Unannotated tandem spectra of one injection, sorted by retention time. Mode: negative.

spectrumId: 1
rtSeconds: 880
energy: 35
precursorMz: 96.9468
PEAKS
79.9561 (100)

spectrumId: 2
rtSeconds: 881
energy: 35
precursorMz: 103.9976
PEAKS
83.3939 (10); 76.7628 (9); 73.4889 (11); 73.4847 (12); 73.4819 (12); 73.4639 (9); 65.7388 (10); 64.6500 (8)
60.0078 (100); 51.9775 (8)

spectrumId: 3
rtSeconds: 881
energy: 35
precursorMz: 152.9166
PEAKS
152.9166 (100)

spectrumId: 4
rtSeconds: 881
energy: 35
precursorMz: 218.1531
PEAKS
155.9504 (2); 138.9363 (64); 137.9397 (100); 136.9390 (32); 98.9629 (2); 98.9547 (16); 97.9583 (5); 96.9589 (26)

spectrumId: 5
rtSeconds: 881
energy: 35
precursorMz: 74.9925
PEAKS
74.9925 (100); 72.9919 (1); 59.9661 (2)

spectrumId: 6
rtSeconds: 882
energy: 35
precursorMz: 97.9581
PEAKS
97.9583 (100); 81.9519 (1); 80.9555 (4)

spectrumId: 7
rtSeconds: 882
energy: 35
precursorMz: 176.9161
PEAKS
176.9162 (4); 97.0395 (2); 96.9589 (100)

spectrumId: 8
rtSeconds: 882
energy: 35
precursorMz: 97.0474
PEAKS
79.9561 (100)

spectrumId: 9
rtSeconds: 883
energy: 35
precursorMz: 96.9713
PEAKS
79.9561 (100)

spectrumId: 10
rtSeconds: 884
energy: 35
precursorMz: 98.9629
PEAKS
81.9519 (100)

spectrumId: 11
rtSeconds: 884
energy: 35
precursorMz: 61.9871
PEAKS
61.9952 (36); 61.9871 (100); 60.9918 (1)

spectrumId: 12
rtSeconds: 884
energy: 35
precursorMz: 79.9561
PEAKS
79.9561 (100)

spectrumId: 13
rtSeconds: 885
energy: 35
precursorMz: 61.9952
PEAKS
61.9952 (35); 61.9871 (100); 60.9919 (1)

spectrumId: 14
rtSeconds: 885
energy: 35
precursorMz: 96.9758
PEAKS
79.9561 (100)

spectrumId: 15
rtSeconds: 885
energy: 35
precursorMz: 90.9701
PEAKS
90.9701 (100); 75.9610 (3); 74.9895 (22); 72.9825 (1); 70.0289 (1); 65.0133 (1); 64.0180 (3); 59.9661 (4)
50.0024 (19)

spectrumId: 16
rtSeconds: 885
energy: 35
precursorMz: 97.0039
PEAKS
79.9561 (100)

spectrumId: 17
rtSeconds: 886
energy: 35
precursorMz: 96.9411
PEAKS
79.9561 (100)

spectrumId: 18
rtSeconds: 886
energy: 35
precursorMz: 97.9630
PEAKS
97.9629 (100); 81.9519 (9); 80.9555 (23)

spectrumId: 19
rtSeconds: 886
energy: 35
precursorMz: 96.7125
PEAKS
79.9561 (100)

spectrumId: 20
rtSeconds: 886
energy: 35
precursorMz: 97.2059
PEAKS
79.9561 (100)

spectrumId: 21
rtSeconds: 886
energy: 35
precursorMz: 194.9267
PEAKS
96.9588 (100)

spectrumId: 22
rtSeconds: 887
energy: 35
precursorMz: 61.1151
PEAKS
60.9919 (100)

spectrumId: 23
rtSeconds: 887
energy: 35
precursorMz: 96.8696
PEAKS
79.9561 (100)

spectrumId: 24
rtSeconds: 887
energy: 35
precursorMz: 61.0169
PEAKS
60.9918 (100)

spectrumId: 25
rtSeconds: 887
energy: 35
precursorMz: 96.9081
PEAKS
79.9561 (100)

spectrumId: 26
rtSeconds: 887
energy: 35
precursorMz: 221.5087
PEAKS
186.1971 (72); 161.1425 (79); 140.9323 (83); 138.9359 (100); 138.1347 (78); 119.1320 (81); 101.9640 (77); 91.8855 (74)
73.0445 (77); 69.9855 (78)

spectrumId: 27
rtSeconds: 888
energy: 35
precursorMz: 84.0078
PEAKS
75.0358 (62); 57.0334 (100); 54.8959 (68)

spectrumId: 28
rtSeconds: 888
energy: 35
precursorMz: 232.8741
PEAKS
232.8741 (48); 170.9273 (9); 152.9166 (100); 96.9589 (45)

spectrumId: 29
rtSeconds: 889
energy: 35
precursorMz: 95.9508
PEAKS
95.9512 (11); 79.9562 (100); 77.9684 (4)

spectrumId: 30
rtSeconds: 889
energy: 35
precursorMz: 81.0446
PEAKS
81.0446 (100); 78.9580 (1); 75.9919 (1); 73.9497 (1); 65.0133 (18); 64.0181 (4)

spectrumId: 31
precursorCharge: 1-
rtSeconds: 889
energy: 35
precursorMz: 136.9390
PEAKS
136.9390 (100)

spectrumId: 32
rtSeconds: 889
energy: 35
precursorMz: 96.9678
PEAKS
79.9561 (100)

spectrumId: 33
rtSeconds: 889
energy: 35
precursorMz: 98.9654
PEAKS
98.9629 (100); 81.9519 (19)

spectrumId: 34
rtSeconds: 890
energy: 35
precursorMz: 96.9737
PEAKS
79.9561 (100)

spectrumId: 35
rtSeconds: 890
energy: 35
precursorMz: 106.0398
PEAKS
106.0398 (100); 102.1402 (1); 79.0289 (1); 65.0133 (15); 64.8864 (1); 64.0180 (12)

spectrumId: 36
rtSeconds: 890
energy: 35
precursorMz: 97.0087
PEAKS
79.9561 (100)

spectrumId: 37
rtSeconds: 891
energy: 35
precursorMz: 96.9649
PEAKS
79.9561 (100)

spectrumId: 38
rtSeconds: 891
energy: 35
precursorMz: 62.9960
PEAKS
62.9961 (100); 50.9018 (1)

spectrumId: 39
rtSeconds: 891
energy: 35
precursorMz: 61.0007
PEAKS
60.9919 (100)

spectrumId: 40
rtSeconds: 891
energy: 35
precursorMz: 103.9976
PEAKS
81.7932 (6); 80.5449 (5); 73.4706 (7); 72.4634 (5); 69.9714 (6); 68.1503 (5); 60.0079 (100); 50.2375 (5)

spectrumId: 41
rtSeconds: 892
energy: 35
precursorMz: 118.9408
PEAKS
118.9409 (100); 95.9510 (29)

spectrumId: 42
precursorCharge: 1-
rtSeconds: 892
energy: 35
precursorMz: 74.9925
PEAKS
74.9926 (100); 59.9660 (1)

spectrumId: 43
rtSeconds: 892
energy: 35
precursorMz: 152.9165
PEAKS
152.9166 (100)

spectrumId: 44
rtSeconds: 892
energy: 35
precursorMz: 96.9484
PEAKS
79.9561 (100)

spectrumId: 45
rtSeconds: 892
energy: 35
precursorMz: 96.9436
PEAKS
79.9561 (100)

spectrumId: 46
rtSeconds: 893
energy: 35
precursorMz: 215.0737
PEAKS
215.0736 (100); 171.0192 (1); 159.0108 (3); 158.0072 (2); 151.1225 (1); 149.1155 (13); 147.0999 (8); 144.0080 (5)
143.9998 (5); 142.9963 (4); 139.0419 (2); 138.0386 (2); 128.9852 (1); 93.0527 (4); 92.0492 (2); 66.9648 (22)
65.9570 (11); 64.9689 (1)

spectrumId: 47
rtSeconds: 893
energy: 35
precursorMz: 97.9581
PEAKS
97.9582 (100); 81.9519 (1); 80.9603 (1); 80.9555 (4)

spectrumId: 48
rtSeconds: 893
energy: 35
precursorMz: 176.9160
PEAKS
176.9162 (4); 97.0395 (2); 96.9588 (100)

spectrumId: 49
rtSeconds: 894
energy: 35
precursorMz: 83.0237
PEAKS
83.0238 (100); 68.0003 (1); 65.0133 (2); 62.0904 (1); 56.0004 (1)

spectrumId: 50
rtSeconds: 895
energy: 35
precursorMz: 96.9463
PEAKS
79.9561 (100)

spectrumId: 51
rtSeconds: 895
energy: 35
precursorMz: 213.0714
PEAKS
157.0151 (10); 156.0113 (6); 149.1155 (56); 148.1121 (7); 147.0999 (36); 146.0966 (5); 142.0041 (21); 141.0005 (18)
137.0464 (8); 136.0427 (11); 93.0527 (17); 92.0493 (14); 66.9649 (4); 65.9685 (7); 64.9690 (100); 63.9612 (47)

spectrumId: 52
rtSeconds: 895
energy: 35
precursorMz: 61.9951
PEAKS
61.9952 (31); 61.9872 (100)

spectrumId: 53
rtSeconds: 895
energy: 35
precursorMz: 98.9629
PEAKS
98.9629 (100); 81.9519 (23)

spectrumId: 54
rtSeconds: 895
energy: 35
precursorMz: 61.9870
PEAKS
61.9952 (33); 61.9871 (100); 60.9919 (1)

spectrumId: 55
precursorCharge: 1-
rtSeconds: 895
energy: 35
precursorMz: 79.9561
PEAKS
79.9561 (100)

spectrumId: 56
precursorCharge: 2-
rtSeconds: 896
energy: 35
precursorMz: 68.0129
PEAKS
72.8747 (1); 68.0130 (100); 65.9973 (3); 50.0024 (40)

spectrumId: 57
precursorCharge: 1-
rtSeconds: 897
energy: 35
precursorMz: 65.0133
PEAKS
65.0133 (100); 64.9690 (1); 64.0054 (3)

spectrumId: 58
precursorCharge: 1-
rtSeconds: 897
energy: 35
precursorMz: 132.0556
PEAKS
132.0556 (85); 106.0397 (3); 105.0445 (30); 93.0002 (6); 91.0289 (100); 81.0445 (15); 69.8793 (4); 67.0289 (64)
65.0133 (12); 64.0181 (7); 51.9417 (3); 50.0025 (3)

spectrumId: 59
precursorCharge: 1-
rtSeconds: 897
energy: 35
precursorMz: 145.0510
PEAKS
145.0509 (48); 118.0399 (100); 104.0244 (5); 101.0594 (7); 89.1221 (5); 77.0133 (6); 61.9010 (4)

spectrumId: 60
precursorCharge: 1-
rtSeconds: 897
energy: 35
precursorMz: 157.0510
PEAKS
157.0512 (25); 130.0400 (29); 116.0244 (2); 115.0290 (13); 113.0598 (2); 93.9593 (2); 93.0527 (100); 92.0493 (36)
91.0289 (6); 90.9701 (13); 89.0134 (4); 79.9799 (9); 78.9721 (7); 74.9926 (3); 65.0133 (11)

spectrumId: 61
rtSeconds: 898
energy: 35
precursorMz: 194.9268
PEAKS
96.9589 (100)

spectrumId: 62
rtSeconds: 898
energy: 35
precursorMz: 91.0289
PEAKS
91.0289 (100); 75.9609 (2); 74.9895 (27); 65.0133 (2); 64.0180 (5); 61.9632 (1); 59.9661 (4); 50.0024 (22)

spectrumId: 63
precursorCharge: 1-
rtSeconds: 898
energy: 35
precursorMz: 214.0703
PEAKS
214.0701 (100); 158.0074 (4); 150.1189 (1); 149.1159 (1); 148.1122 (13); 146.0965 (8); 142.9964 (8); 138.0385 (4)
136.0228 (1); 94.0559 (1); 93.0332 (1); 92.0493 (7); 66.9648 (23); 65.9570 (12); 64.9690 (3); 63.9612 (1)

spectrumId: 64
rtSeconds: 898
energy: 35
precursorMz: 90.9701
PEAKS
90.9701 (100); 75.9609 (2); 74.9895 (14); 70.9942 (1); 65.0133 (1); 64.9820 (1); 64.0181 (2); 59.9661 (2)
59.8988 (1); 50.0024 (11)

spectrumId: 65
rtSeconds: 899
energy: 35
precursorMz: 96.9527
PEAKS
79.9561 (100)

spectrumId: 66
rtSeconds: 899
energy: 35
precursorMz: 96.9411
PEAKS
79.9561 (100)

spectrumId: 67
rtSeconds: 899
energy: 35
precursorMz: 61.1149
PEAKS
60.9919 (100)

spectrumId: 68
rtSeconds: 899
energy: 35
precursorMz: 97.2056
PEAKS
79.9561 (100)

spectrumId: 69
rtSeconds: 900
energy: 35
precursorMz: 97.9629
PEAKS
97.9629 (100); 81.9519 (9); 80.9603 (3); 80.9555 (25)

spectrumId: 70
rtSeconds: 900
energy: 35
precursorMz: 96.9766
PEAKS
79.9561 (100)

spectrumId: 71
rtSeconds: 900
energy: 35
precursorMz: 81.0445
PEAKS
81.0446 (100); 78.9578 (2); 65.0133 (17); 64.0180 (4)

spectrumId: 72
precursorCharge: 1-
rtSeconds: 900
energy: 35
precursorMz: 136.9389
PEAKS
136.9390 (100)

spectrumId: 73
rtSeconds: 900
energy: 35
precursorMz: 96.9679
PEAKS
79.9561 (100)

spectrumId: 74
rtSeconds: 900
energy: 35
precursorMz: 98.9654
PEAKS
98.9629 (100); 81.9519 (19)

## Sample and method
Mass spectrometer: Q Exactive
Study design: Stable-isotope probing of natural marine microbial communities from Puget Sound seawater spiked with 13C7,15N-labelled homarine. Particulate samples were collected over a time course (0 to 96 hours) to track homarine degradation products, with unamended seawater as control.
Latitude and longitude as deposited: 48.15 N, 123.01 W
Material: marine particulate matter on filter
Time: 0 hours
Treatment: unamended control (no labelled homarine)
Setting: Puget Sound seawater, 8 m depth, summer
Method: HILIC negative mode DDA
Study: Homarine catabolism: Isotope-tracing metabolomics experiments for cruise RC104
